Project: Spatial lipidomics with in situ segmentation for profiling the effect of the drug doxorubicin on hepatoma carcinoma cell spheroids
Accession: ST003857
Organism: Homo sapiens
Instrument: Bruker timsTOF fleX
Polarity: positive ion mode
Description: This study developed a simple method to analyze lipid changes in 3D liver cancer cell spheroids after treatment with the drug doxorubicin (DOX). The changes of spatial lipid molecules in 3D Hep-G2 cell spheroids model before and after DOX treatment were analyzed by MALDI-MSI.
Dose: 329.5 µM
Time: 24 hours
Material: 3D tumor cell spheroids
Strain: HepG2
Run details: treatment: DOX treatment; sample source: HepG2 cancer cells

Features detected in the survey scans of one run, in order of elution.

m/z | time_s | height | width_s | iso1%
273.036 | 808 | 5.8e3 | 1 | 18
395.111 | 808 | 4.9e3 | 0 | -
754.527 | 808 | 4.8e3 | 1 | 44
783.561 | 808 | 4.4e3 | 1 | -
786.591 | 809 | 6.9e3 | 1 | 50
273.036 | 809 | 6.4e3 | 1 | -
760.575 | 809 | 1.2e4 | 2 | 45
732.545 | 809 | 8.4e3 | 1 | -
758.560 | 809 | 5.2e3 | 1 | -
808.574 | 809 | 4.7e3 | 1 | 54
184.070 | 809 | 2.5e4 | 0 | 8
361.967 | 810 | 5.8e3 | 1 | -
395.111 | 813 | 6.0e3 | 1 | -
273.036 | 813 | 2.0e4 | 1 | -
357.973 | 813 | 5.0e3 | 0 | 25
786.591 | 813 | 8.5e3 | 1 | 49
758.560 | 813 | 7.0e3 | 1 | 42
754.526 | 813 | 6.2e3 | 1 | 46
780.542 | 813 | 4.3e3 | 1 | 43
732.545 | 814 | 1.0e4 | 3 | 44
184.070 | 814 | 2.3e4 | 2 | -
760.575 | 815 | 1.7e4 | 1 | 44
732.545 | 815 | 1.3e4 | 1 | 47
782.557 | 815 | 1.2e4 | 2 | 49
273.036 | 815 | 1.1e4 | 1 | 15
754.526 | 815 | 7.3e3 | 1 | 41
786.591 | 815 | 7.1e3 | 1 | -
758.560 | 815 | 6.6e3 | 1 | 51
706.529 | 815 | 5.7e3 | 1 | 41
808.573 | 815 | 5.4e3 | 1 | 56
395.111 | 816 | 4.5e3 | 1 | -
786.591 | 817 | 7.0e3 | 1 | -
273.036 | 817 | 1.2e4 | 1 | 18
361.967 | 819 | 7.8e3 | 1 | 38
433.234 | 819 | 4.6e3 | 1 | 36
273.036 | 821 | 1.2e4 | 1 | 16
395.111 | 821 | 4.5e3 | 1 | 19
782.558 | 821 | 4.7e3 | 1 | 44
184.070 | 821 | 2.0e4 | 1 | 5
732.544 | 821 | 7.9e3 | 1 | 47
786.591 | 821 | 6.2e3 | 1 | 51
758.560 | 821 | 5.6e3 | 1 | 42
732.545 | 822 | 1.8e4 | 1 | 47
786.591 | 822 | 1.0e4 | 1 | 50
754.527 | 822 | 8.8e3 | 1 | 44
758.560 | 822 | 8.8e3 | 1 | 45
780.542 | 822 | 4.7e3 | 1 | 42
395.111 | 823 | 5.1e3 | 1 | 19
760.576 | 823 | 1.7e4 | 0 | 48
782.557 | 823 | 1.3e4 | 2 | 45
273.036 | 823 | 1.3e4 | 0 | 18
808.573 | 823 | 6.5e3 | 1 | -
706.529 | 823 | 5.5e3 | 0 | 39
273.036 | 823 | 2.2e4 | 0 | 19
273.036 | 824 | 1.2e4 | 0 | 19
273.036 | 825 | 8.8e3 | 1 | 19
808.574 | 826 | 6.0e3 | 1 | 41
786.591 | 826 | 7.2e3 | 1 | -
733.548 | 826 | 4.3e3 | 1 | -
361.968 | 827 | 8.4e3 | 1 | 35
433.233 | 827 | 5.4e3 | 1 | 34
787.595 | 827 | 4.8e3 | 1 | -
527.152 | 828 | 5.0e3 | 2 | 23
395.111 | 829 | 5.1e3 | 3 | 20
184.070 | 829 | 2.1e4 | 1 | 6
786.591 | 830 | 8.7e3 | 1 | 51
758.560 | 830 | 6.6e3 | 1 | 47
273.036 | 831 | 1.3e4 | 0 | -
457.013 | 831 | 6.3e3 | 0 | -
732.545 | 831 | 1.4e4 | 1 | 47
786.591 | 831 | 8.9e3 | 1 | 47
758.560 | 831 | 6.6e3 | 1 | 44
706.529 | 831 | 5.8e3 | 1 | 43
760.575 | 831 | 1.9e4 | 1 | 43
273.036 | 832 | 2.1e4 | 0 | 17
361.968 | 832 | 4.9e3 | 1 | -
395.111 | 832 | 4.6e3 | 1 | -
754.527 | 832 | 7.4e3 | 1 | -
273.036 | 832 | 1.1e4 | 0 | 17
782.558 | 833 | 1.4e4 | 1 | 44
273.036 | 833 | 1.5e4 | 1 | 18
457.014 | 833 | 5.2e3 | 0 | -
758.560 | 834 | 6.4e3 | 1 | 42
808.573 | 834 | 6.4e3 | 1 | 49
273.036 | 834 | 1.7e4 | 0 | 16
395.111 | 835 | 5.5e3 | 1 | -
732.545 | 835 | 1.5e4 | 1 | 44
361.967 | 835 | 1.2e4 | 1 | 38
758.560 | 835 | 8.7e3 | 1 | 46
344.965 | 835 | 5.1e3 | 1 | 20
706.529 | 835 | 4.8e3 | 1 | -
357.973 | 835 | 4.5e3 | 1 | 32
786.591 | 835 | 1.0e4 | 1 | 51
433.233 | 835 | 4.7e3 | 2 | 38
527.152 | 836 | 5.3e3 | 2 | 22
786.591 | 838 | 9.1e3 | 1 | 50
808.573 | 838 | 4.6e3 | 1 | 59
457.014 | 838 | 6.6e3 | 0 | -
382.821 | 838 | 6.5e3 | 0 | -
184.070 | 838 | 2.5e4 | 1 | 6
273.036 | 838 | 1.3e4 | 1 | 16
760.575 | 838 | 1.3e4 | 1 | 47
732.545 | 838 | 9.9e3 | 1 | 45
758.560 | 838 | 6.9e3 | 1 | -
782.558 | 838 | 6.5e3 | 1 | -
732.545 | 840 | 1.0e4 | 1 | 44
786.591 | 840 | 6.7e3 | 1 | 51
758.560 | 840 | 5.1e3 | 1 | 49
273.036 | 840 | 1.6e4 | 1 | 17
366.104 | 840 | 1.5e4 | 1 | -
457.014 | 840 | 5.6e3 | 0 | -
760.576 | 841 | 1.6e4 | 1 | 47
732.545 | 841 | 1.3e4 | 1 | 42
273.036 | 841 | 1.2e4 | 1 | 16
782.558 | 841 | 1.1e4 | 2 | 46
706.529 | 841 | 6.0e3 | 1 | 44
754.527 | 841 | 5.7e3 | 2 | 50
758.560 | 841 | 5.6e3 | 1 | 54
273.036 | 842 | 1.8e4 | 1 | 15
808.573 | 842 | 5.4e3 | 2 | 47
786.591 | 842 | 7.6e3 | 1 | -
273.036 | 843 | 1.7e4 | 0 | 20
761.579 | 843 | 5.7e3 | 1 | -
395.111 | 843 | 4.5e3 | 1 | -
357.973 | 843 | 5.2e3 | 1 | 26
247.085 | 843 | 5.2e3 | 1 | -
361.968 | 843 | 8.0e3 | 1 | 39
433.233 | 843 | 4.5e3 | 2 | 33
527.152 | 844 | 4.7e3 | 2 | 21
395.111 | 845 | 5.6e3 | 2 | -
758.560 | 847 | 9.5e3 | 1 | 44
782.557 | 847 | 8.3e3 | 1 | 46
754.526 | 847 | 6.7e3 | 1 | 39
808.573 | 847 | 5.4e3 | 1 | 56
760.575 | 847 | 2.0e4 | 1 | 45
732.545 | 847 | 1.8e4 | 1 | 44
786.591 | 847 | 1.3e4 | 1 | 51
361.968 | 847 | 5.8e3 | 0 | 38
706.529 | 847 | 4.6e3 | 1 | 44
273.036 | 847 | 1.8e4 | 0 | 17
782.557 | 848 | 1.0e4 | 1 | 44
754.526 | 848 | 6.2e3 | 1 | 49
808.573 | 848 | 4.5e3 | 1 | 56
760.575 | 848 | 1.7e4 | 1 | 46
732.544 | 848 | 1.4e4 | 1 | 46
273.036 | 848 | 1.4e4 | 1 | 18
786.591 | 848 | 8.0e3 | 1 | 46
758.560 | 848 | 6.6e3 | 1 | 48
706.529 | 848 | 5.4e3 | 1 | 43
395.111 | 848 | 4.9e3 | 1 | 18
788.605 | 849 | 4.4e3 | 1 | 38
760.575 | 849 | 1.7e4 | 2 | 49
732.544 | 849 | 1.2e4 | 2 | 46
758.560 | 849 | 6.3e3 | 2 | 41
706.529 | 849 | 6.2e3 | 1 | 42
808.573 | 849 | 4.6e3 | 2 | -
273.036 | 849 | 1.1e4 | 1 | 15
754.526 | 849 | 6.1e3 | 1 | 43
395.111 | 849 | 5.0e3 | 1 | 13
786.591 | 851 | 7.3e3 | 2 | -
184.070 | 851 | 2.0e4 | 1 | 5
357.973 | 852 | 5.4e3 | 1 | 27
247.085 | 852 | 4.4e3 | 1 | 18
273.036 | 852 | 2.5e4 | 1 | 19
361.967 | 852 | 8.1e3 | 1 | -
527.152 | 852 | 5.7e3 | 1 | 19
395.111 | 852 | 5.4e3 | 2 | 19
760.575 | 855 | 1.6e4 | 1 | 47
732.545 | 855 | 1.3e4 | 1 | 46
786.591 | 855 | 9.8e3 | 1 | 49
758.560 | 855 | 7.2e3 | 1 | 48
184.070 | 855 | 2.6e4 | 1 | 7
273.036 | 855 | 1.0e4 | 1 | -
808.573 | 855 | 5.4e3 | 1 | 49
395.111 | 856 | 5.0e3 | 0 | 14
273.036 | 856 | 2.3e4 | 1 | -
760.575 | 856 | 1.9e4 | 1 | 44
732.544 | 856 | 1.5e4 | 1 | 49
786.591 | 856 | 8.5e3 | 1 | 52
758.560 | 856 | 8.0e3 | 1 | 44
706.529 | 856 | 5.8e3 | 1 | 49
361.967 | 856 | 5.2e3 | 1 | 29
782.557 | 856 | 9.6e3 | 1 | 50
754.526 | 856 | 6.4e3 | 1 | 42
760.576 | 858 | 2.1e4 | 1 | 45
732.545 | 858 | 1.4e4 | 1 | 45
782.558 | 858 | 1.1e4 | 1 | 44
786.591 | 858 | 1.0e4 | 1 | 51
273.036 | 858 | 9.7e3 | 0 | 17
758.560 | 858 | 8.1e3 | 1 | 45
808.573 | 858 | 5.7e3 | 1 | 54
754.526 | 858 | 5.6e3 | 1 | 48
706.529 | 858 | 5.2e3 | 1 | 38
184.070 | 859 | 2.3e4 | 0 | 8
357.973 | 860 | 4.5e3 | 1 | 20
361.968 | 860 | 7.9e3 | 1 | 38
184.070 | 860 | 2.1e4 | 1 | 6
527.152 | 861 | 4.9e3 | 2 | -
395.111 | 861 | 5.2e3 | 2 | -
367.106 | 861 | 5.2e3 | 2 | 14
758.560 | 862 | 7.5e3 | 2 | 49
761.579 | 862 | 6.6e3 | 2 | -
733.548 | 862 | 5.0e3 | 2 | -
786.591 | 862 | 1.0e4 | 2 | 50
732.545 | 863 | 1.1e4 | 2 | -
808.573 | 863 | 4.7e3 | 2 | -
754.526 | 863 | 4.4e3 | 2 | -
457.014 | 864 | 5.1e3 | 0 | -
758.560 | 864 | 6.9e3 | 1 | -
786.591 | 864 | 8.4e3 | 1 | 48
273.036 | 864 | 1.8e4 | 1 | 17
732.545 | 864 | 1.4e4 | 1 | 44
361.968 | 864 | 4.6e3 | 1 | -
760.575 | 865 | 1.8e4 | 2 | 45
782.557 | 865 | 1.4e4 | 0 | 48
732.545 | 865 | 1.3e4 | 0 | 40
754.526 | 865 | 9.1e3 | 0 | 50
706.529 | 865 | 7.1e3 | 0 | 43
758.559 | 865 | 6.6e3 | 0 | 48
808.573 | 865 | 6.1e3 | 0 | 51
728.511 | 865 | 5.1e3 | 0 | 46
780.542 | 865 | 4.9e3 | 0 | 42
395.111 | 865 | 4.5e3 | 2 | -
788.605 | 865 | 4.5e3 | 1 | 45
810.587 | 865 | 4.3e3 | 0 | 45
273.036 | 865 | 1.1e4 | 1 | 17
786.591 | 866 | 8.2e3 | 2 | 48
184.070 | 867 | 2.6e4 | 0 | 6
273.036 | 867 | 2.1e4 | 0 | 17
732.545 | 867 | 9.0e3 | 1 | -
361.968 | 867 | 5.8e3 | 2 | -
395.111 | 869 | 6.4e3 | 1 | 13
527.152 | 869 | 5.9e3 | 1 | 19
758.560 | 869 | 6.1e3 | 1 | -
786.591 | 870 | 8.1e3 | 0 | 50
273.036 | 870 | 6.2e3 | 0 | -
273.036 | 871 | 8.8e3 | 0 | 15
395.111 | 871 | 5.2e3 | 1 | -
760.575 | 872 | 2.2e4 | 1 | 50
732.544 | 872 | 1.6e4 | 1 | 47
273.036 | 872 | 1.3e4 | 1 | 16
786.591 | 872 | 9.4e3 | 1 | 47
758.560 | 872 | 8.0e3 | 1 | 47
706.529 | 872 | 7.1e3 | 1 | 42
788.604 | 872 | 4.9e3 | 1 | 50
361.967 | 872 | 4.4e3 | 1 | -
754.526 | 874 | 6.8e3 | 3 | -
273.036 | 874 | 1.4e4 | 0 | 15
782.558 | 874 | 1.1e4 | 3 | 50
786.591 | 874 | 1.1e4 | 1 | 51
808.573 | 874 | 7.4e3 | 2 | 53
758.560 | 874 | 7.4e3 | 1 | -
395.111 | 875 | 5.5e3 | 1 | -
273.036 | 875 | 2.3e4 | 0 | 17
361.967 | 876 | 7.7e3 | 1 | -
245.041 | 876 | 4.5e3 | 0 | -
527.152 | 876 | 6.8e3 | 1 | 24
367.106 | 877 | 6.5e3 | 2 | -
501.115 | 877 | 4.6e3 | 2 | 28
273.036 | 877 | 1.9e4 | 0 | 16
395.111 | 877 | 6.7e3 | 1 | 15
732.545 | 878 | 8.8e3 | 2 | 44
786.591 | 878 | 8.3e3 | 1 | 52
758.560 | 878 | 5.9e3 | 2 | 49
366.104 | 879 | 1.5e4 | 1 | -
395.111 | 879 | 4.5e3 | 1 | -
184.070 | 880 | 1.5e4 | 0 | -
782.557 | 881 | 1.1e4 | 0 | 46
754.527 | 881 | 6.5e3 | 0 | 46
733.548 | 881 | 5.2e3 | 0 | 69
706.529 | 881 | 7.7e3 | 0 | 39
273.036 | 881 | 7.7e3 | 0 | 17
732.545 | 881 | 1.1e4 | 0 | -
808.573 | 882 | 6.0e3 | 1 | 47
760.575 | 882 | 1.8e4 | 1 | 44
786.591 | 882 | 1.1e4 | 1 | 47
758.560 | 882 | 7.2e3 | 1 | 45
733.548 | 882 | 5.0e3 | 1 | 66
395.111 | 883 | 6.8e3 | 1 | 12
261.084 | 883 | 4.6e3 | 0 | 10
361.967 | 883 | 6.2e3 | 1 | -
527.152 | 885 | 6.4e3 | 2 | 20
395.111 | 885 | 6.7e3 | 1 | -
758.560 | 886 | 7.4e3 | 1 | 44
184.070 | 886 | 1.9e4 | 1 | -
760.575 | 886 | 1.2e4 | 1 | 48
732.545 | 886 | 9.6e3 | 0 | 43
786.591 | 886 | 9.3e3 | 1 | 49
273.036 | 886 | 1.1e4 | 0 | 17
808.573 | 886 | 5.7e3 | 1 | 48
782.557 | 886 | 7.6e3 | 2 | 45
754.526 | 886 | 4.8e3 | 2 | 49
273.036 | 888 | 8.9e3 | 0 | -
273.036 | 888 | 1.0e4 | 1 | 16
457.014 | 888 | 6.8e3 | 0 | -
706.529 | 889 | 5.7e3 | 1 | 43
395.111 | 889 | 5.4e3 | 1 | -
783.560 | 889 | 4.6e3 | 1 | -
273.036 | 889 | 1.8e4 | 0 | 16
760.575 | 889 | 1.7e4 | 1 | 46
732.544 | 889 | 1.2e4 | 1 | 46
782.557 | 889 | 1.0e4 | 1 | -
758.560 | 889 | 6.3e3 | 2 | -
754.526 | 889 | 5.5e3 | 1 | -
808.573 | 889 | 5.0e3 | 2 | 48
273.036 | 891 | 1.4e4 | 1 | 19
786.591 | 891 | 8.0e3 | 2 | 52
382.821 | 891 | 1.3e4 | 0 | -
395.111 | 891 | 6.9e3 | 1 | -
361.967 | 891 | 7.6e3 | 1 | 35
433.233 | 891 | 4.8e3 | 1 | 33
527.152 | 892 | 6.2e3 | 2 | 21
395.111 | 892 | 6.8e3 | 2 | 20
273.036 | 893 | 1.3e4 | 1 | 16
433.234 | 894 | 4.6e3 | 1 | 32
760.576 | 894 | 1.9e4 | 1 | 42
732.545 | 894 | 1.4e4 | 1 | 40
758.560 | 894 | 9.1e3 | 1 | 45
361.968 | 894 | 6.8e3 | 1 | 35
786.591 | 894 | 1.4e4 | 1 | 45
782.557 | 894 | 6.9e3 | 2 | 51
808.573 | 894 | 4.7e3 | 1 | 50
754.526 | 895 | 4.6e3 | 2 | 47
457.014 | 896 | 6.1e3 | 0 | -
732.544 | 896 | 1.3e4 | 1 | -
706.529 | 896 | 7.2e3 | 1 | 41
760.575 | 897 | 1.8e4 | 1 | 44
273.036 | 897 | 1.2e4 | 0 | 15
782.557 | 897 | 1.0e4 | 1 | 47
754.526 | 897 | 6.4e3 | 1 | 44
733.548 | 897 | 5.9e3 | 1 | -
808.573 | 897 | 4.6e3 | 1 | -
786.591 | 897 | 7.4e3 | 1 | 50
758.560 | 897 | 5.7e3 | 1 | 49
496.715 | 898 | 2.1e4 | 1 | 7
246.806 | 898 | 4.9e3 | 1 | -
360.701 | 898 | 4.7e3 | 1 | -
457.014 | 898 | 8.9e3 | 0 | -
382.821 | 898 | 2.2e4 | 1 | 9
381.813 | 898 | 1.3e4 | 1 | -
495.708 | 898 | 6.5e3 | 1 | -
364.811 | 898 | 4.7e3 | 0 | -
273.036 | 898 | 1.5e4 | 0 | 16
273.036 | 899 | 2.1e4 | 0 | 16
184.070 | 899 | 1.3e4 | 1 | -
760.576 | 899 | 6.6e3 | 1 | -
732.545 | 899 | 5.4e3 | 1 | 41
527.152 | 900 | 7.6e3 | 1 | 21
395.111 | 900 | 7.0e3 | 1 | 16
760.575 | 902 | 1.7e4 | 1 | 45
732.545 | 902 | 1.4e4 | 1 | 44
786.591 | 902 | 1.1e4 | 1 | 50
758.560 | 902 | 8.7e3 | 1 | 42
808.573 | 902 | 4.5e3 | 1 | 55
361.967 | 902 | 5.0e3 | 1 | -
273.035 | 903 | 1.4e4 | 0 | 17
361.967 | 904 | 4.5e3 | 1 | 34
760.575 | 904 | 2.3e4 | 2 | 42
732.544 | 904 | 1.8e4 | 1 | 40
706.529 | 904 | 9.8e3 | 1 | 39
786.591 | 904 | 9.3e3 | 2 | 51
754.526 | 904 | 8.5e3 | 2 | 46
758.560 | 904 | 8.1e3 | 2 | 46
783.561 | 904 | 6.0e3 | 2 | 55
788.604 | 904 | 4.9e3 | 2 | -
780.542 | 904 | 4.4e3 | 3 | -
728.511 | 904 | 4.9e3 | 1 | 40
782.557 | 904 | 1.4e4 | 2 | -
808.573 | 905 | 6.0e3 | 3 | 47
457.014 | 905 | 4.8e3 | 0 | -
273.036 | 906 | 1.8e4 | 0 | 16
273.036 | 907 | 1.2e4 | 1 | 17
184.070 | 907 | 1.0e4 | 1 | -
760.576 | 907 | 8.0e3 | 1 | 45
732.545 | 907 | 5.4e3 | 1 | 44
786.591 | 907 | 4.5e3 | 1 | 47
527.152 | 908 | 8.1e3 | 1 | 17
203.050 | 908 | 5.8e3 | 0 | 4
501.115 | 908 | 4.5e3 | 1 | 29
395.111 | 908 | 7.3e3 | 1 | 11
732.545 | 908 | 5.8e3 | 1 | 46
184.070 | 908 | 8.6e3 | 1 | -
760.575 | 908 | 6.7e3 | 1 | 44
273.036 | 909 | 2.6e4 | 1 | 17
786.591 | 909 | 8.4e3 | 1 | 46
760.575 | 909 | 1.2e4 | 1 | 46
732.545 | 909 | 9.5e3 | 1 | 49
758.560 | 909 | 5.8e3 | 1 | 58
361.967 | 909 | 4.8e3 | 1 | 37
457.014 | 910 | 5.4e3 | 0 | 15
273.036 | 911 | 8.5e3 | 0 | -
786.591 | 911 | 9.5e3 | 1 | 50
783.561 | 911 | 4.8e3 | 1 | 65
788.604 | 911 | 4.7e3 | 1 | 37
760.576 | 911 | 2.1e4 | 1 | 46
732.545 | 911 | 1.4e4 | 0 | 45
706.529 | 911 | 8.0e3 | 0 | 41
758.560 | 911 | 7.5e3 | 0 | 47
273.036 | 912 | 1.1e4 | 0 | 17
782.557 | 912 | 1.0e4 | 1 | -
